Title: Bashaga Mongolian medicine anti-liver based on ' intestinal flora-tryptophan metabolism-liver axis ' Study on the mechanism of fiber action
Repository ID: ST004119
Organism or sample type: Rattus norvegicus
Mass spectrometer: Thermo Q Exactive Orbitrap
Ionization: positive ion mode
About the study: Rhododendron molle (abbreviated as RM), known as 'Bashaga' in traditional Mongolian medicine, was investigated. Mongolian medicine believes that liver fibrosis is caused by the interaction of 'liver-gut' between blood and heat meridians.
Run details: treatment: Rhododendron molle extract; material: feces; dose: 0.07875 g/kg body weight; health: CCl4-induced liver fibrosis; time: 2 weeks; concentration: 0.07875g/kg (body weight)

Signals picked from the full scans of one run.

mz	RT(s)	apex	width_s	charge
411.3084	714	1.0e6	9	-
439.3569	714	9.3e5	13	-
283.2631	714	4.2e5	15	-
401.3415	714	3.4e5	19	-
745.5068	716	1.5e6	6	1
443.3518	716	1.3e6	24	-
130.1545	716	7.7e5	43	-
201.2350	716	6.7e5	58	-
675.4219	716	5.3e5	9	-
491.3716	716	3.6e5	28	-
385.3485	716	2.8e5	17	-
483.3436	719	2.4e6	24	1
645.4121	719	2.3e6	15	1
701.4808	719	2.2e6	6	1
635.4851	719	1.6e6	13	1
554.3924	719	1.3e6	41	-
553.4081	719	1.1e6	38	-
969.7363	719	1.0e6	39	1
715.5471	719	1.0e6	36	-
340.2845	719	9.1e5	9	-
631.4904	719	8.8e5	49	1
431.3519	719	8.1e5	15	-
633.5065	719	7.8e5	15	1
670.5609	719	7.2e5	32	1
643.4903	719	6.5e5	26	-
659.4853	719	6.3e5	21	-
465.3706	719	6.1e5	13	-
623.5218	719	6.0e5	30	1
522.5973	719	5.8e5	21	-
687.4801	719	5.7e5	11	-
611.4636	719	5.4e5	41	1
690.5348	719	5.1e5	34	-
696.5764	719	4.5e5	77	-
563.3558	719	4.4e5	17	-
643.4538	719	4.3e5	51	-
705.4896	719	4.1e5	11	-
513.3555	719	3.8e5	58	-
617.5123	719	3.8e5	26	-
382.2046	719	3.6e5	13	-
713.5316	719	3.6e5	34	-
354.1911	719	3.4e5	43	-
605.4750	719	3.4e5	36	-
595.4332	719	3.4e5	51	-
265.2526	719	3.3e5	13	-
561.4854	719	2.8e5	30	-
468.3533	719	2.7e5	45	-
965.7824	719	2.7e5	26	-
587.3844	719	2.7e5	28	-
432.7688	719	2.6e5	15	-
665.4959	719	2.6e5	28	-
625.4431	719	2.6e5	17	-
385.2563	719	2.4e5	13	-
700.5188	719	2.4e5	28	-
805.4820	719	2.2e5	32	-
608.4726	721	1.7e6	9	1
455.3495	721	1.3e6	15	1
751.4594	721	1.1e6	13	-
293.2474	721	7.4e5	9	-
331.2064	721	3.1e5	15	-
683.4687	721	2.3e5	24	-
564.4472	723	1.8e6	6	-
569.4022	723	1.7e6	6	-
520.4207	723	1.4e6	6	-
476.3947	723	1.2e6	6	-
309.2787	723	5.2e5	11	-
593.5121	723	3.2e5	15	-
633.4511	723	2.7e5	15	-
684.5763	723	2.5e5	22	-
284.2947	725	2.6e6	9	1
525.3761	725	2.6e6	9	-
441.3726	725	1.3e6	11	-
130.1543	725	8.3e5	39	-
165.0911	725	7.9e5	11	-
468.4199	725	5.4e5	32	-
383.3671	725	3.8e5	15	-
381.3518	725	3.1e5	13	-
440.2278	725	3.0e5	60	-
374.7268	725	2.5e5	13	-
109.0228	725	2.4e5	13	-
217.1048	725	2.2e5	28	-
577.4818	727	9.9e5	11	1
499.3396	727	8.4e5	13	-
593.4767	727	7.3e5	24	1
964.7812	727	4.8e5	30	-
441.3350	727	4.2e5	15	-
476.4099	727	3.3e5	22	-
587.4657	727	2.7e5	41	-
649.4487	727	2.1e5	9	-
670.3642	727	2.0e5	17	-
417.2540	734	2.6e6	9	-
346.3104	734	2.2e6	6	-
627.4600	734	7.8e5	28	-
501.3550	734	6.8e5	22	-
578.5114	734	5.9e5	17	-
217.1954	734	4.6e5	17	-
679.4384	734	4.1e5	13	-
607.4175	734	3.8e5	15	-
621.3959	734	3.7e5	17	-
397.3830	734	3.6e5	9	-
310.3104	734	3.5e5	11	-
604.5269	734	3.3e5	6	-
443.3114	734	3.0e5	9	-
603.4965	734	2.3e5	26	-
498.2697	734	2.2e5	43	-
416.3648	736	2.5e6	15	1
454.3408	736	1.2e6	13	-
432.3595	736	7.9e5	15	-
556.5300	736	7.4e5	17	1
514.4835	736	5.1e5	9	-
619.4897	736	4.9e5	11	-
471.3443	736	3.8e5	19	-
581.4378	738	4.5e5	11	-
421.3074	738	3.0e5	13	-
397.2928	738	2.9e5	15	-
498.3637	738	2.0e5	21	-
256.2635	740	2.3e6	9	-
427.3570	740	1.9e6	9	-
493.3500	740	1.5e6	17	1
415.3569	740	1.1e6	15	-
661.5009	740	6.7e5	54	1
389.2485	740	2.6e5	41	-
590.5349	740	2.3e5	24	-
469.3652	740	2.2e5	17	-
189.1638	742	2.7e5	19	-
477.3564	742	2.5e5	11	-
397.3469	742	2.5e5	9	-
163.1483	742	2.4e5	15	-
203.1796	742	2.3e5	9	-
399.3258	744	6.7e5	19	-
110.5221	744	2.9e5	24	-
149.1326	744	2.4e5	26	-
312.3260	746	2.4e6	9	-
423.3232	746	1.1e6	9	-
401.3416	746	9.6e5	15	-
393.3512	746	9.0e5	13	-
411.3256	746	6.4e5	13	-
656.5453	746	3.2e5	19	-
820.5994	746	3.1e5	21	-
556.4064	746	2.4e5	15	-
357.2784	746	2.1e5	24	-
521.3822	746	2.0e5	17	-
577.3700	749	7.1e5	17	1
674.5040	749	5.1e5	34	-
479.3500	749	3.7e5	17	-
340.3575	749	3.2e5	9	-
662.5926	749	3.1e5	28	-
461.2877	749	3.1e5	37	-
228.0075	749	3.0e5	56	-
245.2307	749	2.4e5	15	-
628.4624	749	2.3e5	26	-
457.3666	749	2.1e5	13	-
472.4150	751	7.6e5	13	1
668.5450	751	7.3e5	24	-
109.0228	751	4.8e5	11	-
257.1148	751	3.0e5	19	-
685.5008	751	2.8e5	51	-
464.4462	751	2.3e5	32	-
751.3719	751	2.2e5	13	-
298.3104	753	2.3e6	9	-
645.4122	753	2.2e6	15	1
983.7158	753	1.3e6	17	1
130.1542	753	1.1e6	32	-
360.3259	753	9.1e5	6	-
112.5200	753	8.4e5	15	-
693.5637	753	5.9e5	21	1
978.7620	753	5.4e5	17	1
114.0169	753	4.4e5	49	-
200.2195	753	3.5e5	19	-
667.5462	753	3.0e5	19	-
721.4493	753	2.8e5	15	-
534.4577	753	2.5e5	22	-
188.9788	753	2.4e5	11	-
649.4486	753	2.4e5	17	-
173.2094	753	2.2e5	21	-
435.3084	753	2.1e5	17	-
447.2869	755	2.4e6	9	-
635.4850	755	1.6e6	17	1
423.3445	755	9.6e5	13	1
425.3045	755	7.2e5	9	-
519.3661	755	4.5e5	26	-
603.3653	755	4.4e5	24	-
528.4987	755	4.0e5	11	-
145.9807	755	3.3e5	9	-
465.1656	757	2.6e5	26	-
235.1329	757	2.4e5	58	-
537.3788	759	4.5e5	13	-
719.5426	759	2.9e5	24	-
100.9571	759	2.1e5	26	-
413.3778	762	2.4e6	17	1
628.1941	762	2.0e6	11	1
409.3465	762	1.1e6	9	-
633.1502	762	1.1e6	9	1
397.3464	762	7.2e5	13	-
371.1012	762	7.0e5	13	-
398.3628	762	5.3e5	9	-
367.3361	762	4.8e5	9	-
491.2439	762	4.5e5	15	-
493.2436	762	4.3e5	15	-
223.0635	762	3.8e5	15	-
142.9837	762	3.2e5	45	-
512.5038	762	3.0e5	13	-
491.3723	762	3.0e5	9	-
737.5019	762	2.7e5	13	-
355.0700	762	2.5e5	19	-
536.1655	764	1.7e6	17	1
507.3660	764	1.3e6	13	-
135.1169	764	2.6e5	11	-
143.9590	764	2.2e5	34	-
429.2823	764	2.2e5	11	-
285.3344	764	2.0e5	17	-
423.3233	766	6.8e5	13	-
243.0023	766	5.8e5	39	-
385.3465	768	1.2e6	21	-
425.3396	768	9.2e5	6	-
735.4644	768	9.1e5	15	-
529.3415	768	3.5e5	9	-
460.3996	770	6.4e5	13	-
388.2848	774	1.0e6	8	-
